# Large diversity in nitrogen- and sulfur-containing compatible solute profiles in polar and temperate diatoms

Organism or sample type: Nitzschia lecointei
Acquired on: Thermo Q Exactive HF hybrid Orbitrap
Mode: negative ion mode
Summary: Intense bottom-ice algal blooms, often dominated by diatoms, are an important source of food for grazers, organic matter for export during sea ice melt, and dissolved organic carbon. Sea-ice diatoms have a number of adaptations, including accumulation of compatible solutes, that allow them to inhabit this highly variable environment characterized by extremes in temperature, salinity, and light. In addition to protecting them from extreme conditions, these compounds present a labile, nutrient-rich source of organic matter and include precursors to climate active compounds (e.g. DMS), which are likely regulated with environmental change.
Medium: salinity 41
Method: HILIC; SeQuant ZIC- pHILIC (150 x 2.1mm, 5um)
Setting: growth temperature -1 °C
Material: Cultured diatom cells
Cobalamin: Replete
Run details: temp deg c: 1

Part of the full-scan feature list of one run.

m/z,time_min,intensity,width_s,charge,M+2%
134.006,2.25,1.9e5,7,-,-
239.140,2.25,1.2e5,21,-,-
61.017,2.26,6.6e5,14,-,-
153.055,2.26,2.2e5,6,-,-
149.060,2.26,1.4e5,9,-,-
167.071,2.28,3.1e5,12,-,-
81.045,2.28,1.8e5,12,-,-
225.113,2.28,1.2e5,8,-,-
219.103,2.29,1.8e5,8,-,-
189.113,2.29,1.5e5,6,-,-
318.102,2.31,4.3e5,8,-,-
169.008,2.31,2.7e5,8,-,-
131.070,2.32,3.8e5,7,-,-
111.044,2.32,1.8e5,16,-,-
130.040,2.34,4.7e5,6,-,-
171.067,2.34,4.4e5,6,-,-
145.051,2.34,3.9e5,9,-,-
123.055,2.34,3.2e5,10,-,-
214.080,2.34,2.6e5,16,-,-
134.035,2.34,2.5e5,20,-,-
148.051,2.34,2.4e5,8,-,-
150.066,2.34,2.4e5,17,-,-
227.486,2.34,2.3e5,19,-,-
639.234,2.34,1.7e5,13,-,-
61.017,2.36,5.7e5,6,-,-
383.208,2.36,4.7e5,12,1,-
115.039,2.36,3.7e5,11,-,-
135.044,2.36,2.9e5,9,-,-
305.140,2.36,2.2e5,7,-,-
185.082,2.36,1.6e5,19,-,-
347.187,2.36,1.4e5,6,-,-
61.002,2.37,6.0e5,8,-,-
497.240,2.37,9.9e4,7,-,-
163.076,2.37,9.2e4,7,-,-
157.012,2.37,8.4e4,6,-,-
183.102,2.39,7.0e5,8,-,-
155.071,2.39,3.8e5,7,-,-
323.151,2.39,1.8e5,18,-,-
311.150,2.39,1.3e5,10,-,-
349.203,2.40,7.2e5,12,1,-
143.070,2.40,1.8e5,11,-,-
81.045,2.40,1.7e5,10,-,-
61.010,2.40,1.4e5,18,-,-
111.055,2.40,1.3e5,6,-,-
293.140,2.40,1.2e5,8,-,-
168.049,2.40,9.9e4,5,-,-
60.869,2.42,6.0e5,15,-,-
109.040,2.42,5.0e5,6,-,-
109.065,2.42,1.7e5,10,-,-
114.019,2.42,1.6e5,7,-,-
61.004,2.43,5.3e5,6,-,-
92.024,2.43,2.2e5,11,-,-
118.040,2.43,1.8e5,6,-,-
60.974,2.43,1.4e5,24,-,-
146.024,2.43,1.3e5,6,-,-
167.057,2.43,1.2e5,7,-,-
107.035,2.45,6.4e5,10,-,-
481.139,2.45,4.4e5,6,-,-
121.051,2.45,2.0e5,6,-,-
99.019,2.45,1.5e5,23,-,-
95.024,2.45,1.2e5,8,-,-
100.985,2.45,1.2e5,17,-,-
211.097,2.46,5.9e5,8,-,-
214.081,2.46,2.3e5,8,-,-
149.096,2.48,5.8e5,9,-,-
173.118,2.48,5.4e5,7,-,-
499.256,2.48,4.3e5,8,-,-
243.124,2.48,1.8e5,6,-,-
225.113,2.48,1.2e5,5,-,-
269.140,2.49,3.4e5,7,-,-
153.073,2.49,3.1e5,9,-,-
253.072,2.49,1.2e5,7,-,-
105.045,2.51,2.3e5,12,-,-
60.967,2.53,5.9e5,13,-,-
307.156,2.53,3.4e5,8,-,-
297.171,2.53,1.4e5,8,-,-
126.986,2.53,1.1e5,8,-,-
381.228,2.54,1.8e5,7,-,-
61.115,2.56,6.3e5,48,-,-
61.027,2.56,2.8e5,49,-,-
457.209,2.57,2.3e5,10,-,-
227.140,2.57,1.7e5,7,-,-
169.086,2.57,1.4e5,9,-,-
515.250,2.59,6.6e5,7,1,-
239.129,2.59,1.4e5,6,-,-
117.018,2.59,1.2e5,7,-,-
148.952,2.59,1.0e5,6,-,-
61.017,2.60,5.0e5,15,-,-
216.033,2.60,1.4e5,4,-,-
60.979,2.62,2.9e5,22,-,-
261.135,2.62,1.6e5,6,-,-
206.163,2.62,1.0e5,13,-,-
140.009,2.64,3.4e5,6,-,-
227.092,2.64,3.3e5,7,-,-
141.055,2.64,2.3e5,7,-,-
72.008,2.64,1.2e5,14,-,-
76.969,2.65,7.3e5,183,-,-
351.218,2.65,4.5e5,6,-,-
443.193,2.65,3.2e5,7,-,-
149.000,2.65,2.2e5,8,-,-
60.869,2.67,5.0e5,8,-,-
312.171,2.67,4.6e5,5,-,-
84.008,2.67,1.8e5,24,-,-
215.050,2.67,1.7e5,10,-,-
215.129,2.67,1.4e5,11,-,-
100.985,2.67,1.3e5,6,-,-
531.245,2.68,5.4e5,5,-,-
179.071,2.68,4.3e5,4,-,-
138.068,2.68,3.1e5,4,-,-
93.018,2.68,2.0e5,5,-,-
73.028,2.68,1.9e5,16,-,-
193.066,2.68,1.7e5,10,-,-
99.044,2.68,1.5e5,6,-,-
397.187,2.70,7.0e5,4,1,-
307.156,2.70,5.8e5,5,-,-
383.208,2.70,5.7e5,4,-,-
204.033,2.70,5.5e5,6,-,-
381.193,2.70,5.1e5,5,-,-
399.203,2.70,5.0e5,4,-,-
121.075,2.70,4.6e5,3,-,-
92.021,2.70,4.1e5,5,-,-
157.086,2.70,3.9e5,5,-,-
133.991,2.70,3.8e5,5,-,-
413.183,2.70,3.3e5,4,-,-
167.071,2.70,3.1e5,5,-,-
213.113,2.70,2.9e5,5,-,-
255.124,2.70,2.8e5,3,-,-
185.081,2.70,2.7e5,5,-,-
311.151,2.70,2.3e5,4,-,-
163.076,2.70,2.3e5,5,-,-
187.097,2.70,2.3e5,7,-,-
111.044,2.70,2.3e5,4,-,-
145.086,2.70,2.1e5,5,-,-
114.055,2.70,1.8e5,6,-,-
253.093,2.70,1.7e5,5,-,-
199.097,2.70,1.6e5,5,-,-
109.065,2.70,1.5e5,5,-,-
125.060,2.70,1.0e5,5,-,-
139.076,2.71,4.8e5,4,-,-
161.071,2.71,4.4e5,4,-,-
143.071,2.71,4.3e5,5,-,-
267.124,2.71,4.0e5,4,-,-
137.035,2.71,2.3e5,4,-,-
227.202,2.71,9.8e4,7,-,-
122.024,2.73,4.6e5,7,-,-
215.092,2.74,1.3e5,8,-,-
89.023,2.74,1.0e5,7,-,-
164.035,2.77,1.8e5,37,-,-
168.060,2.77,1.6e5,7,-,-
61.004,2.79,4.1e5,7,-,-
194.905,2.81,2.4e5,22,-,-
80.011,2.81,1.1e5,17,-,-
172.957,2.81,1.1e5,5,-,-
123.901,2.81,1.1e5,17,-,-
132.056,2.82,7.4e5,8,-,-
145.051,2.82,5.7e5,6,-,-
136.051,2.82,5.3e5,8,-,-
123.055,2.82,4.8e5,5,-,-
163.062,2.82,4.8e5,8,-,-
120.056,2.82,4.7e5,10,-,-
134.035,2.82,4.2e5,5,-,-
82.029,2.82,4.1e5,6,-,-
105.045,2.82,4.0e5,11,-,-
81.045,2.82,3.6e5,8,-,-
186.078,2.82,3.4e5,8,-,-
95.024,2.82,3.1e5,12,-,-
107.024,2.82,3.1e5,7,-,-
131.035,2.82,3.0e5,7,-,-
157.051,2.82,2.8e5,14,-,-
114.019,2.82,1.9e5,11,-,-
167.057,2.82,1.2e5,11,-,-
239.140,2.84,1.2e5,16,-,-
115.003,2.84,1.2e5,6,-,-
337.907,2.85,5.3e5,54,-,-
88.003,2.87,1.4e5,24,-,-
74.993,2.87,1.1e5,12,-,-
61.027,2.88,3.5e5,24,-,-
169.098,2.88,1.5e5,18,-,-
214.080,2.90,3.0e5,51,-,-
64.000,2.90,1.6e5,35,-,-
82.040,2.91,5.1e5,12,-,-
111.055,2.91,1.6e5,22,-,-
60.869,2.93,5.2e5,12,-,-
60.957,2.93,2.4e5,8,-,-
72.008,2.93,1.8e5,25,-,-
114.019,2.95,1.2e5,13,-,-
283.630,2.95,8.5e4,9,-,-
60.982,2.98,7.3e5,6,-,-
118.040,3.01,7.3e5,8,-,-
105.045,3.01,7.1e5,4,-,-
121.051,3.01,6.6e5,6,-,-
75.008,3.01,6.3e5,24,-,-
133.051,3.01,6.2e5,5,-,-
145.051,3.01,6.1e5,4,-,-
171.067,3.01,5.2e5,5,-,-
60.869,3.01,5.2e5,6,-,-
148.051,3.01,4.8e5,5,-,-
150.066,3.01,4.2e5,6,-,-
123.055,3.01,4.1e5,4,-,-
92.024,3.01,4.0e5,4,-,-
187.097,3.01,9.4e4,10,-,-
167.057,3.02,1.3e5,4,-,-
117.018,3.02,1.2e5,10,-,-
100.985,3.04,1.8e5,35,-,-
168.050,3.04,9.2e4,17,-,-
94.029,3.04,7.7e4,7,-,-
61.017,3.07,6.1e5,9,-,-
61.017,3.08,6.8e5,11,-,-
227.482,3.08,1.9e5,35,-,-
114.935,3.10,6.3e5,19,-,-
88.039,3.10,1.1e5,21,-,-
84.008,3.12,1.6e5,37,-,-
61.003,3.15,2.7e5,8,-,-
68.013,3.15,1.8e5,13,-,-
100.039,3.16,1.3e5,6,-,-
92.024,3.18,3.8e5,9,-,-
110.035,3.18,2.2e5,18,-,-
239.140,3.22,1.0e5,15,-,-
134.894,3.22,9.3e4,15,-,-
134.046,3.24,2.2e5,37,-,-
146.024,3.24,9.6e4,10,-,-
61.027,3.25,2.9e5,24,-,-
249.055,3.25,1.2e5,18,-,-
121.051,3.27,6.0e5,4,-,-
120.056,3.27,5.7e5,6,-,-
105.045,3.27,5.3e5,6,-,-
84.950,3.27,4.6e5,25,-,-
210.059,3.27,3.5e5,14,-,-
145.051,3.27,3.4e5,6,-,-
121.040,3.27,2.4e5,22,-,-
172.957,3.27,1.2e5,8,-,-
167.931,3.29,1.5e5,22,-,-
60.979,3.32,2.7e5,43,-,-
110.975,3.35,7.6e4,6,-,-
60.869,3.36,6.1e5,34,-,-
164.035,3.36,2.2e5,17,-,-
61.004,3.38,3.6e5,19,-,-
61.005,3.38,2.0e5,16,-,-
143.071,3.38,1.1e5,28,-,-
339.904,3.39,2.2e5,61,-,-
115.075,3.42,2.0e5,27,-,-
150.066,3.42,1.7e5,6,-,-
114.019,3.42,1.6e5,9,-,-
96.008,3.42,1.5e5,44,-,-
137.940,3.42,1.5e5,46,-,-
100.985,3.42,1.2e5,14,-,-
205.160,3.44,6.9e5,441,-,-
68.013,3.44,1.9e5,8,-,-
88.039,3.44,1.3e5,4,-,-
87.008,3.47,6.0e5,46,-,-
88.003,3.47,1.1e5,8,-,-
61.017,3.49,5.0e5,8,-,-
121.051,3.50,6.3e5,6,-,-
171.067,3.50,6.0e5,6,-,-
118.040,3.50,4.5e5,6,-,-
163.062,3.50,3.3e5,12,-,-
165.078,3.50,2.1e5,17,-,-
110.035,3.50,1.6e5,14,-,-
61.027,3.52,2.9e5,53,-,-
64.000,3.53,1.7e5,10,-,-
65.013,3.56,5.2e5,6,-,-
60.957,3.56,3.0e5,70,-,-
114.935,3.58,6.6e5,21,-,-
61.998,3.58,2.0e5,17,-,-
146.024,3.58,1.2e5,16,-,-
227.478,3.59,1.9e5,15,-,-
171.102,3.59,1.6e5,23,-,-
61.017,3.61,6.4e5,9,-,-
82.029,3.62,2.0e5,12,-,-
60.974,3.62,1.7e5,9,-,-
100.039,3.62,9.0e4,19,-,-
325.185,3.66,1.8e5,170,-,-
126.904,3.66,1.3e5,12,-,-
316.921,3.67,1.5e5,7,-,-
227.202,3.69,2.1e5,42,-,-
88.003,3.69,1.4e5,10,-,-
250.892,3.72,3.6e5,23,-,-
168.059,3.72,1.3e5,19,-,-
211.952,3.72,1.1e5,9,-,-
61.017,3.73,6.8e5,7,-,-
225.926,3.73,1.1e5,12,-,-
227.474,3.75,2.2e5,27,-,-
161.913,3.76,6.9e5,24,-,-
60.967,3.78,6.5e5,6,-,-
210.950,3.78,5.4e5,33,-,-
61.017,3.78,3.6e5,4,-,-
273.077,3.79,2.2e5,23,-,-
62.984,3.81,5.6e5,25,-,-
82.029,3.81,4.6e5,6,-,-
132.056,3.84,7.4e5,8,-,-
121.051,3.84,4.1e5,8,-,-
115.920,3.86,2.5e5,21,-,-
213.074,3.86,2.3e5,8,-,-
231.943,3.87,1.8e5,27,-,-
211.946,3.89,5.8e5,34,-,-
88.003,3.89,1.2e5,6,-,-
212.023,3.90,2.0e5,19,-,-
227.471,3.90,1.8e5,7,-,-
60.869,3.92,4.9e5,17,-,-
61.998,3.92,2.0e5,9,-,-
114.935,3.96,6.3e5,14,-,-
249.055,3.96,2.5e5,29,-,-
214.080,3.96,2.4e5,24,-,-
129.055,3.98,1.4e5,94,-,-
60.947,4.00,4.0e5,26,-,-
61.036,4.00,3.2e5,29,-,-
60.957,4.00,2.7e5,13,-,-
61.005,4.00,2.3e5,20,-,-
64.000,4.00,1.3e5,11,-,-
60.869,4.01,5.3e5,9,-,-
194.076,4.01,1.6e5,17,-,-
235.121,4.01,9.6e4,6,-,-
206.163,4.03,1.4e5,15,-,-
145.051,4.06,7.3e5,7,-,-
171.067,4.06,5.8e5,7,-,-
123.055,4.06,3.0e5,6,-,-
150.066,4.06,2.6e5,8,-,-
84.008,4.06,1.7e5,104,-,-
117.019,4.06,1.2e5,5,-,-
171.102,4.06,1.1e5,6,-,-
73.028,4.09,3.4e5,25,-,-
293.176,4.09,1.2e5,7,-,-
146.024,4.14,1.1e5,11,-,-
60.869,4.15,5.7e5,24,-,-
178.081,4.15,1.9e5,26,-,-
87.008,4.15,1.2e5,44,-,-
135.097,4.18,9.3e4,10,-,-
114.935,4.20,5.2e5,8,-,-
61.004,4.21,3.1e5,45,-,-
87.044,4.21,1.7e5,74,-,-
110.035,4.21,1.1e5,6,-,-
180.094,4.23,4.0e5,31,-,-
145.051,4.23,2.6e5,8,-,-
111.055,4.23,1.7e5,13,-,-
100.985,4.26,1.4e5,32,-,-
256.237,4.27,3.5e5,18,-,-
60.957,4.27,2.9e5,12,-,-
293.177,4.29,1.0e5,5,-,-
114.935,4.31,5.3e5,6,-,-
227.473,4.31,1.7e5,17,-,-
157.011,4.31,1.1e5,10,-,-
167.057,4.31,9.7e4,4,-,-
101.060,4.32,1.9e5,37,-,-
61.017,4.34,5.6e5,7,-,-
61.027,4.34,2.2e5,13,-,-
64.000,4.34,1.7e5,9,-,-
88.003,4.34,1.6e5,19,-,-
120.056,4.37,6.6e5,5,-,-
105.045,4.37,6.2e5,6,-,-
121.051,4.37,5.6e5,6,-,-
130.040,4.37,5.5e5,6,-,-
171.067,4.37,5.5e5,5,-,-
118.040,4.37,4.3e5,6,-,-
131.035,4.37,3.5e5,3,-,-
150.066,4.37,2.5e5,4,-,-
142.050,4.38,1.3e5,13,-,-
82.040,4.40,5.2e5,5,-,-
123.055,4.40,3.0e5,7,-,-
81.045,4.40,2.6e5,4,-,-
163.062,4.40,2.2e5,6,-,-
214.079,4.40,1.7e5,9,-,-
65.997,4.40,1.5e5,4,-,-
65.013,4.41,4.1e5,4,-,-
82.029,4.41,3.3e5,4,-,-
60.979,4.41,2.6e5,30,-,-
61.017,4.43,7.2e5,7,-,-
61.006,4.43,1.9e5,5,-,-
164.035,4.43,1.3e5,21,-,-
137.940,4.43,1.3e5,18,-,-
60.978,4.45,2.7e5,16,-,-
235.121,4.46,1.1e5,6,-,-
114.935,4.48,6.0e5,29,-,-
293.176,4.49,1.1e5,8,-,-
61.027,4.51,2.6e5,13,-,-
154.087,4.51,2.1e5,21,-,-
88.039,4.51,1.3e5,11,-,-
96.008,4.52,1.6e5,21,-,-
117.928,4.52,1.6e5,50,-,-
61.005,4.54,2.5e5,19,-,-
91.021,4.54,1.8e5,41,-,-
88.003,4.54,1.5e5,26,-,-
180.090,4.54,1.3e5,10,-,-
92.024,4.55,4.7e5,8,-,-
121.051,4.55,4.1e5,7,-,-
145.051,4.55,4.0e5,10,-,-
105.045,4.55,3.9e5,8,-,-
130.040,4.55,3.5e5,7,-,-
148.051,4.55,3.2e5,9,-,-
133.051,4.55,3.1e5,10,-,-
136.051,4.55,2.8e5,7,-,-
186.078,4.55,2.7e5,7,-,-
163.062,4.55,2.4e5,7,-,-
118.040,4.55,2.3e5,6,-,-
107.024,4.55,1.8e5,7,-,-
111.055,4.55,1.6e5,11,-,-
124.051,4.60,1.5e5,7,-,-
99.019,4.60,1.5e5,12,-,-
60.957,4.62,3.1e5,22,-,-
61.027,4.62,2.5e5,8,-,-
171.102,4.65,1.2e5,8,-,-
